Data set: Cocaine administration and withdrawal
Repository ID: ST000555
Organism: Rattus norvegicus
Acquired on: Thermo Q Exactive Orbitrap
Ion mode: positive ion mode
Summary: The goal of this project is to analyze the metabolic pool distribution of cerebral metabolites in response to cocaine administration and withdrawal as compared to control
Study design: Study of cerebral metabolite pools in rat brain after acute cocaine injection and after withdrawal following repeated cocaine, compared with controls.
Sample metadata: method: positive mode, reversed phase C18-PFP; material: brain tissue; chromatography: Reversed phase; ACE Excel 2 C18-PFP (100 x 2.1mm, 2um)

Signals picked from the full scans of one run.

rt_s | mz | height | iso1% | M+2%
361 | 574.1 | 4.0e4 | - | -
361 | 525.2 | 3.8e4 | - | -
361 | 541.1 | 3.5e4 | - | -
361 | 229.1 | 3.3e4 | - | -
361 | 630.8 | 3.3e4 | - | -
361 | 329.9 | 1.3e5 | - | -
361 | 332.7 | 1.3e5 | 30 | -
361 | 207.9 | 1.3e5 | - | -
361 | 256.9 | 1.3e5 | 22 | -
361 | 328.1 | 1.0e5 | - | -
361 | 274.7 | 8.0e4 | - | -
361 | 334.8 | 6.8e4 | - | -
361 | 203.2 | 6.2e4 | - | -
361 | 288.9 | 5.4e4 | - | -
361 | 313.0 | 4.4e4 | - | -
361 | 249.2 | 3.9e4 | - | -
361 | 356.9 | 3.2e4 | - | -
361 | 273.1 | 3.2e4 | - | -
361 | 288.5 | 8.3e4 | - | -
361 | 660.1 | 7.2e4 | - | -
361 | 392.9 | 6.1e4 | - | -
361 | 262.9 | 4.3e4 | - | -
361 | 242.9 | 4.2e4 | - | -
361 | 258.9 | 4.0e4 | - | -
361 | 354.5 | 3.8e4 | - | -
361 | 382.9 | 3.6e4 | - | -
361 | 302.3 | 3.3e4 | - | -
361 | 317.0 | 3.3e4 | - | -
361 | 384.8 | 3.2e4 | - | -
362 | 391.1 | 6.1e4 | - | -
362 | 274.3 | 3.8e4 | - | -
363 | 610.3 | 1.5e5 | - | -
363 | 609.4 | 1.2e5 | - | -
363 | 624.5 | 4.0e4 | - | -
363 | 388.1 | 3.3e4 | - | -
364 | 203.9 | 4.0e4 | - | -
364 | 254.9 | 3.8e4 | - | -
365 | 408.4 | 3.1e4 | - | -
366 | 204.2 | 8.8e4 | - | -
367 | 205.1 | 1.2e5 | - | -
367 | 338.2 | 4.6e4 | - | -
367 | 268.0 | 4.0e4 | - | -
367 | 603.5 | 3.6e4 | - | -
367 | 595.3 | 3.3e4 | - | -
367 | 660.3 | 9.4e4 | - | -
367 | 728.3 | 7.6e4 | 42 | 29
367 | 412.8 | 6.0e4 | - | -
367 | 410.4 | 5.9e4 | - | -
367 | 694.5 | 4.4e4 | - | -
367 | 827.5 | 3.8e4 | - | -
367 | 664.5 | 3.7e4 | - | -
367 | 692.8 | 3.7e4 | - | -
368 | 393.1 | 1.5e5 | - | -
368 | 812.3 | 1.4e5 | 61 | 24
368 | 410.9 | 8.7e4 | - | -
368 | 376.1 | 6.4e4 | - | -
368 | 96.3 | 5.9e4 | - | -
368 | 727.6 | 5.2e4 | - | -
368 | 662.3 | 5.2e4 | - | -
368 | 659.5 | 4.8e4 | - | -
368 | 414.9 | 4.7e4 | - | -
368 | 663.1 | 4.7e4 | - | -
368 | 665.7 | 4.6e4 | - | -
368 | 665.0 | 4.3e4 | - | -
368 | 402.2 | 4.3e4 | - | -
368 | 654.4 | 4.0e4 | - | -
368 | 695.5 | 3.8e4 | - | -
368 | 600.4 | 3.8e4 | - | -
368 | 591.3 | 3.7e4 | - | -
368 | 519.6 | 3.7e4 | - | -
368 | 731.3 | 3.3e4 | 62 | -
368 | 647.5 | 3.2e4 | - | -
368 | 607.5 | 7.9e4 | - | -
368 | 413.3 | 6.7e4 | - | -
368 | 658.2 | 5.9e4 | 68 | -
368 | 402.8 | 5.4e4 | - | -
368 | 419.1 | 4.2e4 | - | -
368 | 234.0 | 4.0e4 | - | -
368 | 520.3 | 4.0e4 | - | -
368 | 638.3 | 3.8e4 | 49 | -
368 | 664.0 | 3.7e4 | - | -
368 | 179.4 | 3.7e4 | - | -
368 | 965.9 | 3.5e4 | 82 | -
368 | 693.9 | 3.3e4 | - | -
368 | 436.3 | 3.3e4 | - | -
368 | 738.4 | 3.3e4 | - | -
368 | 655.3 | 3.2e4 | - | -
368 | 834.9 | 3.2e4 | 71 | -
368 | 713.6 | 3.1e4 | - | -
369 | 532.1 | 1.0e5 | 37 | -
369 | 661.3 | 6.6e4 | - | -
369 | 606.3 | 5.2e4 | - | -
369 | 404.9 | 4.4e4 | - | -
369 | 489.3 | 4.2e4 | - | -
369 | 653.8 | 4.0e4 | - | -
369 | 642.1 | 3.8e4 | 58 | -
369 | 494.4 | 3.4e4 | - | -
369 | 881.5 | 3.3e4 | - | -
369 | 686.3 | 3.2e4 | 61 | -
369 | 876.5 | 4.1e4 | - | -
